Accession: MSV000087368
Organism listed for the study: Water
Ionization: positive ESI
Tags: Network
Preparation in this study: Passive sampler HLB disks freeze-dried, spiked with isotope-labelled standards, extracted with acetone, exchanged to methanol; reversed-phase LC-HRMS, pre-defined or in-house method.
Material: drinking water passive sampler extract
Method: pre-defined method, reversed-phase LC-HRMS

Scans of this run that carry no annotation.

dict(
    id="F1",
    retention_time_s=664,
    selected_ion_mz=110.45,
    peak_list=[(51.022,0.033),(53.038,0.027),(55.053,0.068),(58.064,1.000),(59.072,0.261),(62.928,0.225),(64.925,0.066),(65.036,0.091),(66.033,0.036),(67.054,0.065),(69.044,0.028),(77.037,0.070),(79.052,0.057),(91.052,0.067),(93.040,0.072),(93.043,0.076),(103.953,0.028),(105.068,0.024)]
)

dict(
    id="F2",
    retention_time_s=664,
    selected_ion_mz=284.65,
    peak_list=[(93.067,0.467),(105.068,0.875),(121.100,0.553),(154.040,0.900),(157.099,0.614),(159.115,0.588),(164.924,0.476),(198.114,0.770),(198.120,0.951),(198.124,0.727),(201.041,0.596),(201.047,0.637),(201.051,0.482),(227.142,1.000),(227.146,0.984),(262.116,0.553),(279.089,0.951),(279.094,0.737)]
)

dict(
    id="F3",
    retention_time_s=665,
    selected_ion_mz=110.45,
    peak_list=[(51.022,0.038),(55.052,0.092),(56.940,0.030),(58.064,1.000),(59.072,0.314),(62.928,0.271),(64.926,0.065),(65.037,0.080),(66.034,0.034),(67.053,0.055),(69.042,0.030),(70.063,0.029),(77.038,0.091),(79.051,0.042),(79.053,0.054),(91.051,0.046),(93.044,0.079),(103.953,0.040)]
)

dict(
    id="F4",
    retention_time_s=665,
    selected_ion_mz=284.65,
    peak_list=[(69.069,0.683),(95.085,0.710),(107.085,0.567),(109.102,0.564),(119.082,0.554),(133.099,0.609),(149.021,0.569),(154.039,0.622),(155.084,0.612),(198.118,0.546),(198.122,0.577),(201.043,1.000),(201.047,0.786),(227.142,0.824),(227.148,0.539),(279.089,0.864),(279.094,0.796),(279.101,0.609)]
)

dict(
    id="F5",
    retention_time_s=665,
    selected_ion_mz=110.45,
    peak_list=[(51.021,0.032),(55.053,0.117),(58.064,1.000),(59.072,0.253),(62.927,0.220),(64.924,0.043),(65.036,0.073),(65.038,0.080),(66.033,0.033),(67.053,0.063),(77.037,0.100),(79.051,0.041),(79.053,0.060),(91.051,0.050),(91.054,0.051),(93.040,0.051),(93.043,0.104),(93.047,0.035)]
)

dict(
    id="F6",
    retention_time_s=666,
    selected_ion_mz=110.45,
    peak_list=[(51.021,0.040),(55.053,0.088),(58.064,1.000),(59.073,0.250),(62.927,0.217),(64.926,0.073),(65.038,0.065),(67.052,0.060),(67.055,0.033),(69.044,0.028),(77.037,0.066),(77.039,0.052),(79.052,0.047),(91.052,0.042),(93.042,0.058),(93.044,0.057),(93.047,0.034),(103.953,0.033)]
)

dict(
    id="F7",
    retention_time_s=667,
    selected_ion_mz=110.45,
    peak_list=[(51.022,0.041),(55.053,0.104),(58.064,1.000),(59.072,0.301),(62.927,0.248),(64.926,0.053),(65.037,0.059),(66.034,0.032),(67.052,0.064),(69.044,0.036),(77.039,0.075),(79.053,0.066),(91.051,0.057),(91.054,0.044),(93.039,0.028),(93.042,0.059),(93.044,0.083),(96.079,0.029)]
)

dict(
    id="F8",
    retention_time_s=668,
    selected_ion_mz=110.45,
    peak_list=[(51.019,0.030),(51.021,0.037),(51.023,0.035),(55.052,0.089),(58.064,1.000),(59.072,0.245),(62.927,0.221),(64.926,0.072),(65.037,0.068),(66.031,0.039),(67.052,0.078),(67.054,0.071),(77.037,0.087),(79.051,0.046),(79.053,0.074),(80.971,0.033),(91.052,0.065),(93.042,0.070)]
)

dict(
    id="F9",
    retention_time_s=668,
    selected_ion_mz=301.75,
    peak_list=[(57.069,0.856),(105.068,0.826),(157.097,0.487),(157.099,0.487),(164.918,0.597),(196.114,0.674),(197.135,0.473),(210.106,0.917),(210.112,0.780),(210.118,0.509),(210.122,0.458),(221.125,0.445),(222.137,0.873),(222.141,0.530),(224.139,0.998),(224.143,1.000),(224.150,0.557),(239.164,0.449)]
)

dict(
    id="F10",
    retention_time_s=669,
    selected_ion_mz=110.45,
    peak_list=[(51.020,0.028),(51.022,0.032),(55.053,0.084),(58.064,1.000),(59.073,0.262),(62.927,0.243),(64.925,0.062),(64.927,0.046),(65.037,0.079),(66.031,0.031),(66.034,0.026),(67.053,0.052),(70.064,0.025),(77.038,0.072),(79.051,0.046),(79.053,0.048),(91.052,0.052),(93.043,0.075)]
)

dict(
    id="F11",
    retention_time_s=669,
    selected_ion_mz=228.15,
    peak_list=[(55.052,0.567),(57.068,1.000),(58.063,0.869),(58.065,0.784),(77.037,0.699),(79.052,0.523),(91.052,0.757),(91.054,0.757),(93.067,0.688),(93.070,0.615),(105.067,0.705),(119.085,0.762),(155.084,0.399),(161.094,0.802),(161.097,0.725),(203.109,0.411),(209.149,0.512),(209.155,0.581)]
)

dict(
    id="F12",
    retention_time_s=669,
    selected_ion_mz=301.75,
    peak_list=[(57.068,0.329),(105.065,0.490),(105.068,0.513),(143.081,0.264),(157.099,0.397),(171.114,0.401),(192.096,0.295),(197.131,0.363),(199.147,0.415),(199.151,0.255),(210.098,0.261),(210.104,0.625),(210.108,1.000),(210.126,0.310),(222.137,0.294),(224.139,0.355),(225.145,0.255),(243.136,0.302)]
)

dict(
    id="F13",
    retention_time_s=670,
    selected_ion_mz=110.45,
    peak_list=[(51.020,0.029),(55.052,0.083),(58.064,1.000),(59.072,0.255),(62.927,0.245),(64.925,0.057),(65.037,0.066),(66.032,0.032),(66.034,0.031),(67.053,0.064),(69.044,0.032),(77.037,0.091),(79.052,0.051),(79.055,0.047),(80.971,0.030),(91.052,0.056),(93.043,0.055),(93.046,0.056)]
)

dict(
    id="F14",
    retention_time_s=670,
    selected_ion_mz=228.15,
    peak_list=[(55.053,0.687),(57.068,1.000),(58.063,0.991),(71.085,0.423),(77.038,0.761),(79.053,0.812),(91.054,0.888),(93.067,0.861),(105.070,0.829),(107.048,0.426),(107.084,0.431),(117.067,0.431),(119.085,0.523),(143.081,0.412),(161.090,0.851),(161.094,0.975),(209.151,0.657),(209.155,0.628)]
)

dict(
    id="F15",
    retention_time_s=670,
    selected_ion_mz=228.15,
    peak_list=[(55.052,1.000),(57.068,0.814),(58.063,0.657),(60.079,0.482),(77.036,0.728),(79.052,0.437),(91.051,0.788),(93.069,0.742),(105.066,0.653),(105.068,0.646),(119.047,0.383),(119.083,0.535),(121.062,0.375),(133.099,0.424),(145.100,0.471),(161.089,0.407),(161.094,0.671),(209.151,0.676)]
)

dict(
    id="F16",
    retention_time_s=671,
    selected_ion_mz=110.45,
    peak_list=[(51.021,0.048),(51.023,0.036),(55.054,0.084),(58.064,1.000),(59.072,0.302),(62.927,0.250),(64.925,0.065),(65.036,0.076),(65.041,0.029),(66.033,0.027),(67.052,0.085),(69.044,0.031),(77.036,0.084),(79.052,0.045),(91.051,0.052),(91.054,0.063),(93.043,0.065),(93.046,0.078)]
)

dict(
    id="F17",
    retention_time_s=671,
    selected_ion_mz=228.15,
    peak_list=[(55.052,0.702),(57.068,0.898),(58.063,0.570),(58.065,0.562),(60.079,0.599),(77.036,0.540),(77.038,0.482),(79.051,0.603),(79.053,0.605),(91.052,1.000),(93.067,0.829),(95.084,0.499),(105.067,0.684),(119.083,0.609),(151.074,0.450),(161.096,0.670),(209.149,0.618),(209.155,0.552)]
)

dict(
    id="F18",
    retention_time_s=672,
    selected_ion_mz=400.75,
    peak_list=[(164.919,0.444),(327.083,0.191),(354.331,0.446),(354.342,0.383),(354.350,0.246),(355.339,0.182),(355.347,0.207),(372.349,1.000),(372.363,0.362),(373.341,0.190),(373.349,0.290),(374.212,0.167),(375.212,0.194),(385.192,0.218),(387.209,0.166),(393.221,0.167),(395.166,0.207),(399.209,0.210)]
)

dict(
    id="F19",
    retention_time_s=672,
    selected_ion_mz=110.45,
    peak_list=[(51.022,0.045),(53.037,0.036),(55.053,0.103),(58.064,1.000),(59.071,0.223),(59.073,0.266),(62.927,0.226),(64.925,0.054),(65.038,0.077),(66.033,0.055),(67.053,0.073),(69.042,0.042),(77.036,0.088),(77.038,0.068),(79.051,0.047),(79.053,0.049),(91.052,0.058),(93.043,0.076)]
)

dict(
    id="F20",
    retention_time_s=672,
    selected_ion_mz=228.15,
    peak_list=[(55.053,0.592),(57.068,0.625),(58.063,0.622),(58.065,0.515),(60.078,0.389),(67.052,0.632),(77.037,0.816),(79.053,0.516),(81.067,0.398),(91.052,0.853),(93.069,1.000),(105.068,0.610),(107.085,0.594),(111.045,0.428),(119.082,0.650),(128.058,0.463),(133.098,0.400),(209.151,0.710)]
)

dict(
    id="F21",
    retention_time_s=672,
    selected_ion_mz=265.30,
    peak_list=[(57.069,0.699),(81.069,0.578),(105.066,1.000),(105.068,0.619),(107.084,0.629),(119.080,0.916),(119.083,0.793),(133.100,0.648),(143.080,0.664),(143.083,0.963),(145.097,0.777),(145.104,0.634),(155.081,0.610),(157.092,0.704),(157.099,0.709),(159.115,0.699),(256.261,0.793),(256.265,0.969)]
)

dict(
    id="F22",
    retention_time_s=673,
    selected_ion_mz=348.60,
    peak_list=[(55.053,0.180),(57.066,0.185),(57.068,0.269),(57.071,0.166),(58.063,0.176),(102.088,0.505),(120.098,0.728),(120.101,1.000),(121.099,0.184),(132.099,0.169),(164.917,0.185),(164.926,0.188),(203.055,0.200),(326.968,0.164),(326.973,0.172),(327.077,0.178),(327.085,0.166),(339.160,0.181)]
)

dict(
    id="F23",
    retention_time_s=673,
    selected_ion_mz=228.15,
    peak_list=[(55.052,0.675),(55.054,0.750),(57.068,0.667),(57.070,0.867),(58.064,0.793),(60.081,0.495),(77.037,0.690),(77.039,0.516),(79.052,0.621),(91.052,0.922),(93.069,1.000),(95.084,0.437),(105.068,0.790),(119.083,0.667),(129.067,0.464),(159.113,0.466),(209.149,0.928),(224.125,0.510)]
)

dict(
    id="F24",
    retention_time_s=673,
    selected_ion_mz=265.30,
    peak_list=[(57.069,0.703),(69.068,0.569),(79.052,0.511),(91.052,0.691),(105.066,1.000),(105.068,0.793),(117.068,0.538),(119.083,0.662),(119.088,0.609),(133.100,0.660),(143.082,0.545),(143.085,0.774),(145.100,0.796),(147.111,0.574),(157.099,0.728),(159.112,0.523),(171.114,0.893),(256.261,0.762)]
)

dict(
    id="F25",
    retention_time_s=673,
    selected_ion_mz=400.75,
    peak_list=[(88.075,0.180),(109.099,0.212),(164.919,0.417),(164.926,0.267),(327.080,0.198),(354.326,0.361),(354.334,0.471),(354.339,0.493),(355.344,0.166),(372.327,0.166),(372.333,0.246),(372.349,1.000),(372.362,0.224),(373.192,0.205),(373.344,0.404),(373.352,0.444),(393.304,0.177),(397.223,0.187)]
)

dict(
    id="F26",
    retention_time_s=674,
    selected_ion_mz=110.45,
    peak_list=[(51.022,0.031),(55.053,0.096),(58.064,1.000),(59.072,0.244),(62.927,0.232),(64.926,0.054),(65.037,0.066),(66.032,0.029),(66.034,0.025),(67.052,0.067),(69.044,0.033),(77.036,0.071),(79.052,0.046),(79.055,0.043),(80.972,0.027),(91.054,0.046),(93.043,0.099),(93.048,0.033)]
)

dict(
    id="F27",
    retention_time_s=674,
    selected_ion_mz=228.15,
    peak_list=[(55.053,0.826),(57.069,0.705),(58.064,0.546),(60.078,0.476),(77.038,0.750),(79.051,0.619),(79.053,0.460),(81.069,0.411),(83.047,0.452),(91.054,0.896),(93.067,0.920),(93.070,0.752),(105.068,0.714),(107.081,0.434),(119.083,0.741),(155.068,0.398),(161.092,0.478),(209.151,1.000)]
)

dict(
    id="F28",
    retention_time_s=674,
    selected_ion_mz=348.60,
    peak_list=[(57.070,0.475),(102.090,0.536),(120.097,0.774),(120.101,1.000),(121.099,0.692),(143.083,0.518),(159.080,0.493),(161.092,0.464),(164.917,0.618),(164.924,0.529),(164.929,0.475),(203.049,0.685),(203.055,0.618),(327.075,0.647),(327.082,0.643),(331.183,0.706),(331.193,0.558),(341.117,0.558)]
)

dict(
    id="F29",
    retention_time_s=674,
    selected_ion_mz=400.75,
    peak_list=[(164.917,0.448),(164.922,0.290),(164.926,0.327),(180.893,0.224),(335.303,0.221),(354.326,0.254),(354.339,0.527),(372.330,0.232),(372.343,1.000),(372.351,0.652),(373.184,0.220),(373.192,0.201),(373.346,0.315),(373.352,0.265),(375.215,0.230),(381.240,0.377),(393.304,0.257),(393.312,0.271)]
)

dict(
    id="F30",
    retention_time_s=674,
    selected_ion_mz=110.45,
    peak_list=[(51.021,0.044),(55.052,0.094),(58.064,1.000),(59.072,0.279),(62.927,0.237),(64.925,0.049),(65.037,0.079),(66.030,0.032),(67.053,0.065),(69.068,0.028),(77.037,0.083),(77.039,0.049),(79.052,0.056),(80.973,0.031),(91.052,0.034),(91.055,0.037),(93.043,0.055),(103.956,0.031)]
)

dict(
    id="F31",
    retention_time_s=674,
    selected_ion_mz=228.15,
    peak_list=[(55.052,0.772),(57.067,0.552),(57.069,0.429),(58.062,0.584),(58.064,0.651),(77.037,0.901),(79.051,0.508),(79.053,0.497),(91.054,0.933),(93.066,0.747),(93.069,1.000),(105.064,0.427),(105.068,0.803),(119.080,0.429),(119.085,0.595),(121.065,0.518),(133.100,0.510),(209.151,0.780)]
)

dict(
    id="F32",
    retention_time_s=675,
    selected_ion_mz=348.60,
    peak_list=[(95.085,0.605),(120.098,0.992),(120.103,0.720),(159.115,0.578),(164.913,0.567),(164.919,1.000),(164.922,0.586),(185.129,0.650),(186.908,0.583),(203.047,0.688),(203.055,0.903),(213.127,0.578),(326.958,0.718),(326.968,0.516),(327.072,0.581),(327.077,0.551),(333.201,0.613),(345.163,0.774)]
)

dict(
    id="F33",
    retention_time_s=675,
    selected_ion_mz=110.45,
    peak_list=[(51.021,0.042),(55.052,0.073),(58.064,1.000),(59.072,0.288),(62.927,0.271),(64.925,0.058),(65.037,0.064),(66.032,0.040),(67.053,0.077),(69.045,0.032),(77.033,0.032),(77.038,0.076),(77.041,0.037),(79.053,0.051),(91.051,0.038),(91.054,0.039),(92.049,0.026),(93.044,0.070)]
)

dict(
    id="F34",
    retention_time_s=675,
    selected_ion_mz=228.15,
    peak_list=[(55.052,1.000),(55.054,0.505),(57.068,0.689),(58.063,0.559),(77.038,0.819),(79.052,0.519),(81.067,0.473),(91.051,0.635),(91.054,0.839),(93.069,0.862),(93.071,0.554),(105.067,0.763),(107.081,0.452),(107.084,0.463),(117.070,0.452),(119.083,0.669),(209.149,0.626),(209.153,0.961)]
)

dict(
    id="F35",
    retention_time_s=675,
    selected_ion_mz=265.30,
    peak_list=[(57.068,0.763),(91.052,0.492),(95.084,0.510),(105.068,0.550),(107.081,0.433),(107.084,0.613),(119.083,0.613),(119.086,0.480),(131.081,0.422),(133.101,0.528),(135.079,0.437),(145.095,0.427),(145.100,0.497),(157.096,0.435),(199.147,0.480),(256.260,0.707),(263.081,1.000),(263.085,0.940)]
)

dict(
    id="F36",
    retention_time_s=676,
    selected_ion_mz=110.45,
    peak_list=[(51.022,0.035),(55.053,0.075),(58.064,1.000),(59.072,0.300),(62.927,0.258),(64.926,0.044),(64.929,0.037),(65.037,0.066),(66.030,0.034),(67.052,0.072),(69.044,0.040),(77.037,0.092),(79.052,0.082),(80.975,0.029),(91.052,0.037),(91.055,0.044),(93.043,0.084),(103.952,0.031)]
)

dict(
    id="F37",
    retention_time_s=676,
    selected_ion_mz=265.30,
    peak_list=[(57.068,0.929),(69.066,0.451),(69.068,0.477),(71.083,0.733),(105.067,0.490),(105.070,0.490),(119.080,0.549),(119.085,0.899),(140.065,0.459),(143.081,0.436),(143.088,0.473),(157.098,0.549),(159.113,0.459),(256.263,0.449),(263.072,0.715),(263.081,1.000),(263.087,0.602),(263.092,0.469)]
)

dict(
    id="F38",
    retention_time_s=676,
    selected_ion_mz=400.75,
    peak_list=[(126.050,0.473),(164.917,0.152),(268.261,0.447),(269.269,0.128),(290.242,0.427),(291.250,0.077),(327.085,0.120),(335.303,0.561),(336.301,0.158),(372.346,0.192),(373.197,0.085),(383.213,0.077),(387.208,0.101),(393.310,1.000),(394.307,0.228),(397.217,0.079),(399.178,0.087),(399.203,0.082)]
)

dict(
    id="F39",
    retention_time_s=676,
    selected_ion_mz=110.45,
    peak_list=[(51.022,0.040),(55.052,0.079),(55.054,0.063),(58.064,1.000),(59.072,0.264),(62.927,0.243),(64.926,0.064),(65.036,0.068),(66.033,0.035),(67.053,0.062),(77.037,0.094),(79.051,0.043),(79.053,0.043),(91.052,0.059),(93.043,0.083),(93.046,0.058),(103.952,0.027),(103.955,0.027)]
)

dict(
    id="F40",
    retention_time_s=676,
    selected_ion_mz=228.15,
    peak_list=[(55.052,0.722),(57.069,0.734),(58.063,0.740),(67.053,0.455),(77.036,0.747),(79.052,0.583),(91.050,0.594),(91.052,0.926),(93.067,1.000),(95.084,0.523),(105.067,0.780),(105.071,0.704),(119.048,0.502),(119.082,0.476),(119.085,0.525),(155.068,0.459),(209.147,0.450),(209.153,0.749)]
)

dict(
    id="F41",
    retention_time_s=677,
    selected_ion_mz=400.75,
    peak_list=[(126.048,0.312),(126.052,0.344),(164.919,0.192),(268.261,0.362),(268.268,0.337),(269.262,0.095),(269.267,0.120),(290.240,0.338),(290.245,0.318),(335.298,0.457),(335.303,0.560),(335.316,0.186),(336.304,0.159),(393.293,0.168),(393.310,1.000),(394.301,0.117),(394.310,0.222),(394.318,0.143)]
)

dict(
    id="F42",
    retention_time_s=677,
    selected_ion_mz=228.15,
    peak_list=[(55.053,0.798),(57.068,0.648),(58.064,0.655),(77.037,0.735),(79.052,0.592),(79.055,0.508),(81.069,0.495),(91.051,0.833),(91.054,0.820),(93.067,1.000),(105.068,0.812),(107.045,0.452),(111.042,0.440),(119.083,0.802),(131.084,0.504),(133.100,0.782),(209.151,0.634),(209.155,0.588)]
)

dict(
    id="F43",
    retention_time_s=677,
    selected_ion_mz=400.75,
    peak_list=[(126.052,0.423),(164.920,0.109),(268.263,0.594),(268.277,0.098),(269.260,0.142),(290.242,0.383),(290.247,0.361),(291.245,0.112),(291.250,0.104),(335.298,0.559),(335.306,0.585),(336.301,0.102),(336.309,0.165),(336.314,0.108),(393.304,0.772),(393.310,1.000),(394.301,0.144),(394.312,0.228)]
)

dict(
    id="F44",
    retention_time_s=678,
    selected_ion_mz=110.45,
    peak_list=[(51.022,0.041),(53.037,0.026),(55.052,0.077),(58.064,1.000),(59.072,0.224),(62.927,0.222),(64.926,0.060),(65.037,0.074),(66.034,0.028),(67.051,0.041),(69.044,0.030),(77.037,0.067),(79.053,0.055),(80.971,0.026),(91.052,0.039),(93.040,0.041),(93.043,0.079),(103.955,0.027)]
)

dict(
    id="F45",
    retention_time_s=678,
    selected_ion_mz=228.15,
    peak_list=[(55.052,0.978),(57.067,0.579),(77.036,0.819),(77.038,0.931),(79.051,0.671),(91.052,0.947),(91.056,0.486),(93.067,1.000),(95.083,0.526),(105.066,0.938),(107.084,0.500),(119.083,0.952),(119.086,0.644),(121.063,0.611),(121.100,0.545),(131.083,0.494),(209.147,0.561),(209.155,0.833)]
)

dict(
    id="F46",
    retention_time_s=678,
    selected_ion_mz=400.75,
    peak_list=[(126.050,0.349),(142.022,0.068),(164.915,0.084),(180.896,0.044),(268.261,0.440),(269.269,0.100),(290.242,0.343),(291.245,0.090),(327.070,0.046),(335.303,0.556),(336.302,0.112),(351.285,0.067),(372.349,0.041),(385.236,0.042),(393.307,1.000),(394.310,0.283),(395.308,0.038)]
)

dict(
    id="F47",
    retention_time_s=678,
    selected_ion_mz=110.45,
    peak_list=[(51.022,0.036),(55.052,0.070),(58.064,1.000),(59.072,0.232),(62.927,0.200),(64.926,0.052),(65.037,0.063),(66.030,0.029),(66.033,0.039),(67.052,0.061),(67.054,0.061),(77.037,0.080),(79.051,0.040),(79.055,0.040),(80.971,0.039),(91.052,0.050),(93.040,0.049),(93.043,0.071)]
)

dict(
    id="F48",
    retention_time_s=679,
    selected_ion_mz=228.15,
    peak_list=[(55.053,0.630),(57.067,0.437),(57.069,0.502),(58.064,0.427),(77.036,0.781),(79.052,0.546),(91.052,0.953),(93.070,1.000),(105.068,0.638),(105.071,0.658),(107.082,0.540),(119.083,0.485),(121.062,0.421),(131.083,0.491),(133.100,0.447),(149.021,0.464),(209.151,0.618),(209.155,0.589)]
)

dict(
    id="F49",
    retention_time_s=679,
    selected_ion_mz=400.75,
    peak_list=[(107.081,0.065),(126.050,0.379),(142.026,0.055),(164.919,0.112),(171.114,0.046),(268.261,0.349),(269.269,0.122),(290.242,0.382),(291.243,0.110),(335.303,0.647),(336.304,0.133),(351.272,0.045),(351.283,0.052),(372.346,0.095),(393.285,0.063),(393.307,1.000),(394.315,0.183),(395.317,0.046)]
)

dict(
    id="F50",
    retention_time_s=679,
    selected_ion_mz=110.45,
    peak_list=[(51.022,0.043),(53.038,0.038),(55.053,0.083),(58.064,1.000),(59.072,0.336),(62.927,0.273),(64.925,0.062),(65.034,0.036),(65.036,0.072),(65.038,0.079),(66.033,0.041),(67.053,0.069),(77.037,0.084),(77.041,0.054),(79.052,0.057),(79.055,0.038),(91.052,0.052),(93.042,0.076)]
)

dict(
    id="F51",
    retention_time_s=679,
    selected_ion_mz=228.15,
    peak_list=[(55.052,0.613),(57.068,0.631),(58.063,0.444),(77.038,0.810),(79.052,0.597),(91.051,0.785),(93.067,1.000),(93.073,0.394),(95.082,0.391),(105.066,0.541),(105.068,0.799),(107.085,0.424),(119.085,0.794),(121.062,0.433),(131.084,0.457),(149.019,0.400),(209.147,0.471),(209.153,0.575)]
)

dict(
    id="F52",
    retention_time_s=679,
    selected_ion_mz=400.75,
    peak_list=[(126.051,0.304),(126.059,0.104),(164.917,0.116),(268.261,0.322),(269.264,0.103),(290.245,0.382),(291.245,0.077),(327.080,0.062),(335.298,0.548),(336.301,0.123),(351.272,0.059),(354.336,0.068),(372.346,0.141),(373.346,0.074),(379.214,0.060),(387.181,0.067),(393.307,1.000),(394.315,0.222)]
)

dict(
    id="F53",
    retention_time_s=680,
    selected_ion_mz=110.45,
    peak_list=[(51.022,0.039),(55.053,0.083),(58.064,1.000),(59.072,0.269),(62.928,0.266),(64.925,0.064),(64.927,0.050),(65.037,0.082),(66.034,0.042),(67.053,0.088),(77.033,0.042),(77.037,0.089),(79.053,0.071),(91.051,0.047),(91.054,0.049),(93.040,0.065),(93.046,0.061),(103.953,0.044)]
)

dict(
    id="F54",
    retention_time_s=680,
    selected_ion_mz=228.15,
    peak_list=[(55.053,0.761),(57.068,0.722),(58.063,0.522),(77.037,0.979),(79.053,0.713),(81.067,0.484),(91.051,0.998),(93.069,1.000),(95.085,0.465),(105.067,0.689),(105.070,0.771),(119.085,0.840),(129.069,0.519),(133.099,0.508),(133.104,0.684),(145.100,0.490),(209.149,0.510),(209.153,0.670)]
)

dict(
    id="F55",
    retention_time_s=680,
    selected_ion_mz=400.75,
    peak_list=[(126.050,0.490),(164.919,0.182),(186.910,0.080),(268.261,0.297),(290.245,0.383),(327.075,0.084),(335.301,0.580),(336.301,0.133),(354.336,0.210),(372.346,0.516),(373.200,0.106),(373.344,0.125),(381.174,0.082),(389.172,0.090),(393.287,0.097),(393.309,1.000),(394.312,0.225),(397.194,0.084)]
)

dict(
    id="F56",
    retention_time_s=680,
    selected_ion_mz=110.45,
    peak_list=[(51.022,0.032),(55.051,0.063),(55.053,0.078),(58.064,1.000),(59.072,0.266),(62.927,0.244),(64.924,0.055),(64.926,0.052),(65.036,0.092),(65.038,0.078),(66.033,0.032),(67.053,0.069),(69.042,0.033),(77.037,0.068),(79.052,0.042),(91.051,0.063),(91.055,0.035),(93.043,0.092)]
)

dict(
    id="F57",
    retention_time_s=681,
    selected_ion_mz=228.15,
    peak_list=[(55.051,0.600),(55.054,0.965),(57.068,0.531),(67.053,0.485),(77.038,0.794),(79.052,0.701),(91.050,0.668),(91.052,0.790),(93.067,1.000),(93.070,0.834),(105.067,0.577),(105.070,0.535),(119.085,0.618),(121.062,0.471),(209.149,0.758),(209.153,0.505),(226.079,0.470),(226.086,0.496)]
)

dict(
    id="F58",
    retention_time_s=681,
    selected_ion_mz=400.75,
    peak_list=[(126.050,0.348),(164.920,0.259),(268.263,0.368),(269.264,0.167),(290.228,0.135),(290.242,0.393),(291.248,0.125),(327.082,0.160),(335.303,0.446),(354.339,0.479),(355.341,0.137),(372.352,1.000),(373.195,0.168),(373.344,0.302),(373.357,0.195),(393.273,0.146),(393.304,0.689),(394.318,0.265)]
)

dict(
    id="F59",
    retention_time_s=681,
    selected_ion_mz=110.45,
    peak_list=[(51.022,0.035),(55.052,0.074),(55.054,0.071),(58.064,1.000),(59.072,0.295),(62.928,0.225),(64.925,0.062),(65.037,0.063),(66.034,0.032),(67.052,0.044),(67.054,0.040),(77.037,0.073),(79.052,0.050),(79.055,0.049),(91.052,0.055),(93.043,0.085),(93.046,0.050),(103.953,0.032)]
)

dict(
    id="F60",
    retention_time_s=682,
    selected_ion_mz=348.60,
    peak_list=[(69.069,0.407),(98.982,0.613),(105.067,0.352),(164.913,0.349),(164.920,0.526),(185.133,0.426),(203.051,0.420),(227.108,0.347),(268.261,0.435),(327.080,0.415),(327.090,0.466),(331.157,0.393),(338.253,0.385),(338.261,0.941),(338.269,1.000),(338.274,0.554),(338.279,0.578),(341.169,0.409)]
)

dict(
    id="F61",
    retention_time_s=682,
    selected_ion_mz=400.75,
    peak_list=[(88.074,0.105),(126.048,0.112),(164.922,0.196),(268.261,0.152),(290.245,0.146),(335.301,0.269),(354.336,0.433),(355.339,0.146),(372.349,1.000),(373.197,0.082),(373.346,0.216),(383.183,0.096),(383.222,0.083),(384.184,0.121),(385.233,0.086),(393.310,0.378),(394.318,0.157),(395.225,0.094)]
)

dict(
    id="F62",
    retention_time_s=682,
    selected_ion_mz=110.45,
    peak_list=[(51.023,0.035),(55.053,0.082),(58.064,1.000),(59.073,0.240),(62.927,0.219),(64.925,0.072),(65.037,0.084),(66.032,0.040),(67.051,0.047),(67.053,0.051),(77.037,0.091),(79.051,0.041),(79.053,0.048),(80.972,0.053),(91.050,0.040),(91.052,0.070),(93.043,0.083),(103.952,0.034)]
)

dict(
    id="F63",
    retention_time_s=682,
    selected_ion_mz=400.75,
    peak_list=[(70.063,0.112),(88.073,0.112),(106.084,0.111),(164.919,0.255),(164.926,0.127),(268.261,0.121),(268.268,0.109),(290.245,0.118),(335.303,0.142),(354.336,0.480),(355.341,0.141),(372.349,1.000),(372.368,0.142),(373.335,0.129),(373.352,0.377),(393.301,0.167),(393.312,0.177),(393.318,0.118)]
)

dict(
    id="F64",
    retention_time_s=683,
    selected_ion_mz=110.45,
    peak_list=[(51.022,0.038),(55.053,0.090),(58.064,1.000),(59.066,0.038),(59.072,0.273),(62.927,0.259),(64.925,0.069),(65.037,0.080),(66.032,0.039),(67.053,0.066),(70.062,0.038),(77.037,0.089),(79.052,0.064),(80.972,0.034),(91.052,0.076),(93.043,0.078),(93.048,0.034),(103.955,0.034)]
)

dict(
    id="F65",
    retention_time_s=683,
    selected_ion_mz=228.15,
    peak_list=[(55.054,0.758),(57.068,0.789),(58.063,0.613),(77.036,0.903),(77.038,0.602),(79.053,0.540),(91.052,1.000),(91.055,0.706),(93.066,0.786),(93.069,0.952),(105.067,0.787),(119.082,0.826),(119.085,0.588),(165.052,0.549),(209.149,0.654),(209.153,0.634),(211.054,0.588),(226.079,0.716)]
)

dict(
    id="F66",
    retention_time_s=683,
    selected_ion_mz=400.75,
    peak_list=[(164.915,0.153),(164.919,0.165),(164.926,0.105),(268.261,0.101),(327.080,0.083),(335.303,0.120),(354.320,0.107),(354.331,0.422),(354.336,0.484),(355.336,0.150),(355.346,0.094),(372.343,1.000),(372.349,0.922),(372.357,0.479),(372.368,0.190),(373.344,0.204),(373.352,0.166),(393.312,0.109)]
)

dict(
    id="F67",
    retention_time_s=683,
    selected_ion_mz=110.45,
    peak_list=[(51.021,0.038),(55.052,0.059),(58.064,1.000),(59.072,0.204),(62.927,0.228),(64.926,0.046),(65.036,0.064),(65.038,0.055),(66.032,0.031),(67.052,0.056),(77.036,0.067),(79.051,0.046),(79.055,0.046),(91.052,0.049),(91.055,0.034),(93.042,0.061),(93.046,0.045),(103.952,0.031)]
)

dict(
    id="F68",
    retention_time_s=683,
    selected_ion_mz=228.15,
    peak_list=[(55.052,1.000),(57.068,0.650),(67.051,0.511),(77.037,0.822),(79.053,0.922),(91.054,0.900),(93.069,0.961),(95.082,0.538),(105.067,0.586),(107.084,0.440),(119.082,0.802),(121.065,0.490),(149.021,0.800),(209.151,0.643),(211.054,0.526),(211.058,0.641),(211.062,0.490),(226.079,0.612)]
)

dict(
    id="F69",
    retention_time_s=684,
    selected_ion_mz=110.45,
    peak_list=[(51.022,0.038),(55.053,0.069),(58.064,1.000),(59.072,0.291),(62.927,0.236),(64.925,0.065),(65.036,0.074),(65.039,0.047),(66.033,0.039),(67.052,0.065),(69.042,0.033),(77.036,0.077),(77.039,0.054),(79.052,0.057),(80.973,0.036),(91.052,0.057),(93.042,0.060),(93.046,0.061)]
)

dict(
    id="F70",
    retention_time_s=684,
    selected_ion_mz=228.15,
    peak_list=[(55.054,0.673),(57.069,0.571),(58.065,0.599),(77.038,0.604),(79.052,0.792),(91.051,0.817),(91.054,0.988),(93.066,0.862),(93.069,1.000),(105.068,0.822),(119.080,0.648),(119.083,0.779),(133.098,0.538),(209.147,0.535),(209.151,0.602),(211.054,0.574),(226.075,0.543),(226.081,0.726)]
)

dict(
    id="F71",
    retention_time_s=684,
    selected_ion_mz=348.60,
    peak_list=[(98.983,0.117),(109.098,0.094),(164.917,0.146),(164.922,0.145),(164.928,0.110),(203.051,0.149),(203.055,0.110),(327.080,0.119),(331.193,0.130),(338.261,0.758),(338.266,1.000),(338.287,0.096),(339.266,0.176),(339.274,0.184),(339.281,0.101),(343.189,0.109),(345.197,0.097),(345.203,0.090)]
)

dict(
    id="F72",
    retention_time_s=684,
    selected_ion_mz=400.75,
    peak_list=[(164.917,0.306),(164.922,0.306),(187.110,0.160),(326.963,0.148),(327.075,0.169),(354.336,0.366),(354.342,0.386),(354.347,0.210),(354.352,0.165),(355.333,0.175),(372.343,0.858),(372.349,1.000),(373.341,0.176),(373.349,0.205),(373.357,0.169),(381.246,0.143),(385.197,0.157),(397.200,0.178)]
)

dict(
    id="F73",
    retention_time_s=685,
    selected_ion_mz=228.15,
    peak_list=[(55.052,0.821),(57.068,0.636),(77.037,0.691),(79.052,0.665),(79.055,0.508),(91.052,1.000),(91.055,0.635),(93.069,0.964),(105.068,0.645),(119.082,0.663),(119.085,0.687),(145.097,0.459),(145.102,0.458),(209.151,0.486),(209.155,0.507),(211.054,0.534),(226.075,0.477),(226.079,0.551)]
)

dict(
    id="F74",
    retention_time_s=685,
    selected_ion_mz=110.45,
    peak_list=[(51.022,0.050),(55.053,0.097),(58.064,1.000),(59.072,0.264),(62.927,0.247),(64.925,0.073),(65.038,0.066),(66.033,0.035),(67.053,0.058),(67.055,0.046),(69.042,0.028),(77.036,0.077),(77.042,0.035),(79.052,0.058),(91.051,0.060),(91.054,0.067),(93.043,0.094),(103.953,0.032)]
)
